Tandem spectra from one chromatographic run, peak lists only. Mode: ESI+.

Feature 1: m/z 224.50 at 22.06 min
55.0530 23
67.0529 51
79.0533 40
81.0683 45
91.0537 32
93.0689 44
95.0836 38
105.0682 24
107.0852 25
109.0982 23
119.0839 23
121.0995 33
123.1145 23
131.0837 28
133.1001 28
135.0777 27
135.1154 28
145.0985 23
149.0220 80
149.0951 22
163.1455 41
189.1626 36
197.1882 29
205.1568 100
206.1603 22
207.1725 32
219.1729 26
220.1810 42

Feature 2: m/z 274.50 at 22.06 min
55.0534 5
57.0690 10
67.0535 12
69.0688 6
71.0850 7
81.0691 15
83.0847 5
93.0690 5
95.0847 14
97.1009 4
109.1004 5
119.0834 4
121.0999 7
123.1159 7
133.1001 5
135.1157 7
147.1150 5
149.0224 100
150.0255 10
158.1535 14
205.0856 6
245.2277 8
247.2416 5
251.2004 10
256.3010 5
263.2365 10
270.2787 69
271.2821 18

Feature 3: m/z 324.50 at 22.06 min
57.0685 17
81.0688 19
95.0835 20
107.0842 15
109.0995 15
121.0988 27
123.1142 15
133.0991 15
135.1161 15
139.1099 20
185.1165 40
239.2358 30
241.1767 36
247.2393 16
263.2353 19
265.2483 24
270.2808 23
279.2301 19
281.2432 40
291.2350 22
297.2782 27
305.2469 19
309.2393 17
312.3582 87
313.2729 100
314.2764 19
315.2541 26
319.2912 16

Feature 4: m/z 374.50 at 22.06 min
81.0682 25
83.0834 26
95.0839 33
109.0983 26
121.1004 26
129.0527 27
133.0984 28
135.1143 30
149.0227 100
161.1309 25
175.1465 27
212.2014 26
277.1434 31
301.2866 30
319.2993 100
320.3013 33
336.3243 66
337.2435 24
337.3148 77
338.3358 39
354.3362 95
355.3413 26
357.2911 33
359.3008 25
363.3041 69
364.3096 34
368.3916 25
369.3462 51

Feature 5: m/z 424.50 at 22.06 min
171.1379 100
172.1416 17
189.1639 19
207.1746 16
227.1959 15
363.3243 19
377.3400 17
385.3113 27
387.3268 67
388.3327 20
389.3416 37
393.3182 26
399.3266 16
401.3417 30
403.3522 58
404.3338 19
405.3471 74
406.3422 26
407.3259 27
411.3260 60
412.3305 24
413.3412 44
414.3445 18
415.3529 34
417.3362 32
419.3365 29
420.3408 15
421.3370 34

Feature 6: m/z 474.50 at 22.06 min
223.1677 100
279.2297 48
293.2451 34
377.3400 58
389.3415 46
395.3492 61
403.3513 40
405.3590 41
411.3245 39
413.3409 49
415.3542 59
417.3674 49
429.3372 62
431.3531 98
432.3592 34
433.3658 65
435.3788 35
441.3671 40
443.3865 34
447.3451 99
448.3501 33
449.3614 74
455.3623 36
457.3657 42
459.3796 35
463.3570 38
465.3611 52
467.3732 66

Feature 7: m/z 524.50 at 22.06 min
223.1686 16
263.2351 16
279.2307 16
281.2458 28
339.2498 17
391.3537 42
457.3903 15
467.3864 34
475.3814 23
477.3918 17
483.3817 18
485.3963 40
486.4016 16
493.3861 19
501.3925 63
502.3961 26
503.4055 100
504.4108 53
505.3271 29
505.4132 16
507.3461 22
513.3527 16
515.3692 26
517.3848 34
519.4011 42
520.4061 18
521.4171 87
522.4209 53

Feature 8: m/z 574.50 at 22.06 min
279.2307 17
295.2250 8
503.4082 14
519.4036 13
521.4173 37
522.4236 16
535.4003 9
537.4180 9
539.4291 17
543.4057 9
547.4354 8
550.6253 9
551.3680 60
552.3733 29
553.3822 56
554.3881 23
555.3626 26
557.3608 42
558.3673 16
559.3798 60
560.3860 22
561.4087 100
562.4132 38
563.4208 21
564.4265 9
565.4369 10
569.4179 7
571.3342 9

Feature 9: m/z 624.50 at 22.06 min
279.2328 61
355.0689 41
557.4553 33
573.4535 35
575.4666 48
589.4487 30
591.4638 44
593.4734 31
601.3871 50
603.4113 82
604.4079 35
605.4235 100
606.4271 45
607.4547 68
609.4585 61
610.1862 52
611.1868 35
611.4674 42
613.4437 59
614.4490 31
615.3446 52
615.4581 74
616.4566 45
617.4621 64
618.4580 30
619.4875 60
620.4753 30
621.4211 69

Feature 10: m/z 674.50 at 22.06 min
184.0747 58
429.0911 7
459.2784 7
650.4506 40
651.4617 100
652.4585 50
653.2981 9
653.4593 35
654.4363 21
655.4399 26
657.4227 28
658.4673 12
659.4221 25
659.5052 9
660.4204 13
661.4160 40
662.4340 19
663.4421 62
664.4421 33
665.4417 49
666.4464 19
667.4083 22
669.4125 31
670.4088 13
671.4301 28
672.4347 11
672.5237 32

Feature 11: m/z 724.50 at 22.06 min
184.0731 100
185.0746 12
664.4663 4
680.4403 11
681.4421 6
701.4402 7
701.5573 88
702.5623 45
703.4655 9
703.5618 15
704.5073 5
704.5544 6
705.4681 10
706.5279 8
707.5084 7
708.4684 6
709.4606 11
711.4298 7
711.5337 5
713.4781 6
715.5085 6
716.5498 21
717.5478 11
718.5588 6
719.5687 5
720.5550 6
721.5334 8
722.4752 6

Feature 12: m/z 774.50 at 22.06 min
162.9541 2
184.0714 38
185.0753 8
721.4818 2
737.4520 10
738.4498 5
739.4558 4
753.5366 2
754.5215 2
755.5339 3
756.5467 2
757.5707 6
758.5660 100
759.5704 70
760.5786 49
761.5864 20
762.5873 7
763.5868 3
765.5377 3
766.5689 9
767.5770 6
768.5797 5
769.5759 3
770.5210 7
771.5068 4
771.5818 2
772.5237 4
772.5920 2

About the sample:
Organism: Homo sapiens
Acquired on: TripleTOF 5600+
Clinical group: NASH without carcinoma
Material: serum
Method: SWATH positive mode
Dataset: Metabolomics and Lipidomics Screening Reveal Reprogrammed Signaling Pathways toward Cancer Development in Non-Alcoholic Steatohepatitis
